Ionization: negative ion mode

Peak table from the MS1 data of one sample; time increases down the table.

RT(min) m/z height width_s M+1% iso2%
11.48 199.807 1.0e1 3 - -
11.48 173.878 9.1e0 5 - -
11.48 145.932 8.1e0 4 - -
11.48 103.919 1.0e1 10 - -
11.49 146.933 9.1e0 4 - -
11.50 195.809 2.2e1 5 - -
11.51 117.928 2.6e1 8 - -
11.51 325.192 5.1e0 4 - -
11.52 143.862 7.3e0 5 - -
11.52 118.993 6.1e0 4 - -
11.53 174.870 1.0e1 3 - -
11.53 162.841 2.7e1 10 - -
11.53 405.258 2.1e1 6 - -
11.53 199.851 1.6e1 6 - -
11.55 161.868 1.1e1 4 - -
11.55 277.150 6.1e0 6 - -
11.56 141.864 1.2e1 8 - -
11.56 178.978 1.1e1 13 - -
11.57 297.148 1.8e1 5 - -
11.57 172.829 1.7e1 8 - -
11.57 147.894 3.4e0 5 - -
11.59 145.934 8.1e0 3 - -
11.60 137.010 3.0e1 6 - -
11.60 125.927 1.3e1 4 - -
11.60 112.990 5.1e0 5 - -
11.61 137.007 3.1e1 23 - -
11.61 197.805 2.4e1 4 - -
11.62 127.872 1.9e1 14 - -
11.62 174.870 1.0e1 4 - -
11.63 117.928 2.5e1 4 - -
11.63 143.859 7.1e0 6 - -
11.63 406.275 4.1e0 4 - -
11.64 161.864 1.4e1 5 - -
11.64 144.918 9.5e0 4 - -
11.66 197.808 2.8e1 7 - -
11.66 114.935 1.2e1 9 - -
11.67 311.167 1.0e1 4 - -
11.67 153.869 9.8e0 5 - -
11.68 297.150 1.6e1 5 - -
11.68 136.890 1.4e1 5 - -
11.68 178.978 5.1e0 5 - -
11.69 183.015 9.5e0 6 - -
11.69 293.180 5.1e0 3 - -
11.70 125.875 2.9e1 6 - -
11.70 100.927 2.5e1 7 - -
11.70 127.868 1.6e1 6 - -
11.71 129.863 4.1e0 3 - -
11.72 160.843 3.1e1 17 - -
11.73 170.830 2.4e1 4 - -
11.73 168.836 2.0e1 8 - -
11.73 101.948 3.0e0 5 - -
11.75 112.982 8.1e0 4 - -
11.76 186.884 4.1e0 5 - -
11.77 485.281 1.5e1 4 - -
11.77 134.989 9.3e0 4 - -
11.78 162.836 2.0e1 6 - -
11.78 297.156 1.5e1 4 - -
11.78 145.925 8.1e0 4 - -
11.79 265.141 3.2e1 4 - -
11.80 170.833 2.3e1 2 - -
11.80 172.830 1.8e1 3 - -
11.80 150.910 8.6e0 3 - -
11.80 178.850 8.1e0 3 - -
11.80 457.779 4.1e0 4 - -
11.81 117.929 2.6e1 7 - -
11.81 172.868 7.9e0 3 - -
11.81 188.850 6.9e0 4 - -
11.81 136.894 1.6e1 3 - -
11.81 272.786 7.0e0 9 - -
11.82 125.871 2.9e1 5 - -
11.82 405.269 2.1e1 3 - -
11.83 100.934 2.8e1 8 - -
11.83 162.841 2.2e1 7 - -
11.83 113.925 8.1e0 5 - -
11.85 160.840 2.4e1 8 - -
11.86 102.948 1.9e1 8 - -
11.86 325.180 1.3e1 3 - -
11.86 815.484 6.1e0 7 - -
11.86 195.811 2.7e1 17 - -
11.86 199.801 1.5e1 6 - -
11.86 134.988 1.0e1 4 - -
11.88 183.015 1.6e1 4 - -
11.88 101.929 1.3e1 4 - -
11.88 174.862 1.2e1 6 - -
11.88 143.982 4.1e0 3 - -
11.89 134.896 3.0e1 5 - -
11.89 162.836 2.6e1 5 - -
11.89 405.263 1.9e1 6 - -
11.90 125.872 2.7e1 2 - -
11.90 112.984 9.1e0 3 - -
11.91 127.869 1.9e1 11 - -
11.91 311.173 1.2e1 6 - -
11.91 187.977 6.1e0 4 - -
11.91 266.143 5.1e0 6 - -
11.91 125.929 1.5e1 4 - -
11.91 178.983 1.0e1 5 - -
11.91 129.870 3.0e0 5 - -
11.92 141.867 1.1e1 13 - -
11.92 325.188 7.1e0 5 - -
11.92 206.819 5.1e0 6 - -
11.93 173.869 7.1e0 6 - -
11.93 297.154 7.1e0 3 - -
11.94 136.886 7.4e0 5 - -
11.95 118.900 5.1e0 7 - -
11.96 175.871 4.1e0 7 - -
11.97 486.273 7.1e0 5 - -
11.98 100.930 3.1e1 7 - -
11.99 160.840 2.3e1 8 - -
11.99 134.987 7.3e0 9 - -
12.01 170.829 2.7e1 3 - -
12.01 199.851 1.2e1 4 - -
12.01 128.923 4.1e0 3 - -
12.02 160.844 2.9e1 6 - -
12.02 178.978 9.8e0 6 - -
12.03 200.852 8.0e0 6 - -
12.04 118.989 9.1e0 5 - -
12.04 145.933 6.1e0 3 - -
12.04 123.902 5.1e0 4 - -
12.05 162.839 2.0e1 3 - -
12.05 103.916 7.1e0 6 - -
12.05 143.991 5.3e0 5 - -
12.07 102.947 1.6e1 3 - -
12.07 485.272 1.3e1 6 - -
12.08 215.867 5.1e0 4 - -
12.08 169.872 4.1e0 4 - -
12.08 197.809 2.8e1 4 - -
12.08 117.928 2.5e1 17 - -
12.08 164.841 1.0e1 5 - -
12.09 146.939 1.4e1 5 - -
12.09 174.834 1.2e1 10 - -
12.09 114.941 8.7e0 8 - -
12.10 168.840 1.9e1 6 - -
12.10 144.916 1.1e1 7 - -
12.12 141.866 9.0e0 5 - -
12.12 815.474 8.1e0 6 - -
12.13 177.847 6.1e0 4 - -
12.14 134.894 2.4e1 5 - -
12.14 100.934 2.3e1 5 - -
12.15 172.833 2.4e1 5 - -
12.16 195.807 1.9e1 10 - -
12.16 136.890 1.3e1 4 - -
12.17 125.931 1.1e1 5 - -
12.18 146.927 9.1e0 5 - -
12.18 129.931 4.1e0 4 - -
12.19 125.874 2.5e1 5 - -
12.19 170.834 2.5e1 11 - -
12.19 217.867 8.1e0 4 - -
12.19 197.806 2.6e1 4 - -
12.19 127.868 1.9e1 15 - -
12.19 136.894 9.8e0 5 - -
12.19 118.992 9.7e0 5 - -
12.20 179.839 5.1e0 4 - -
12.20 219.835 4.1e0 3 - -
12.21 172.831 3.0e1 8 - -
12.21 114.935 1.3e1 6 - -
12.22 160.840 2.3e1 6 - -
12.22 103.917 8.1e0 3 - -
12.22 183.007 8.1e0 6 - -
12.23 197.810 2.4e1 4 - -
12.24 170.830 3.0e1 5 - -
12.24 205.835 9.1e0 4 - -
12.24 160.912 4.1e0 4 - -
12.24 405.267 2.1e1 5 - -
12.25 125.927 1.5e1 8 - -
12.25 164.835 1.2e1 13 - -
12.25 112.983 9.1e0 8 - -
12.25 159.863 7.1e0 4 - -
12.26 206.969 1.4e1 5 - -
12.27 199.853 1.9e1 6 - -
12.27 101.934 1.1e1 9 - -
12.27 381.232 9.7e0 3 - -
12.28 146.936 8.1e0 5 - -
12.29 117.926 2.6e1 7 - -
12.29 207.832 9.1e0 4 - -
12.30 311.162 2.1e1 3 - -
12.30 160.844 2.0e1 5 - -
12.30 206.975 1.6e1 6 - -
12.30 178.862 7.1e0 6 - -
12.30 153.873 8.1e0 9 - -
12.30 184.860 6.1e0 4 - -
12.31 141.867 1.2e1 3 - -
12.32 405.274 1.9e1 4 - -
12.32 205.840 7.1e0 4 - -
12.33 172.835 2.3e1 7 - -
12.33 101.946 1.2e1 4 - -
12.35 117.926 2.8e1 14 - -
12.35 101.939 9.1e0 3 - -
12.36 741.462 8.1e0 4 - -
12.36 197.858 6.1e0 8 - -
12.37 183.013 1.1e1 5 - -
12.37 325.186 9.1e0 4 - -
12.38 118.993 6.0e0 5 - -
12.38 122.892 5.1e0 4 - -
12.39 206.972 1.4e1 5 - -
12.39 368.970 6.1e0 6 - -
12.39 145.926 5.1e0 4 - -
12.41 118.016 4.1e0 6 - -
12.41 197.808 2.5e1 11 - -
12.41 102.949 2.4e1 3 - -
12.41 160.844 2.4e1 8 - -
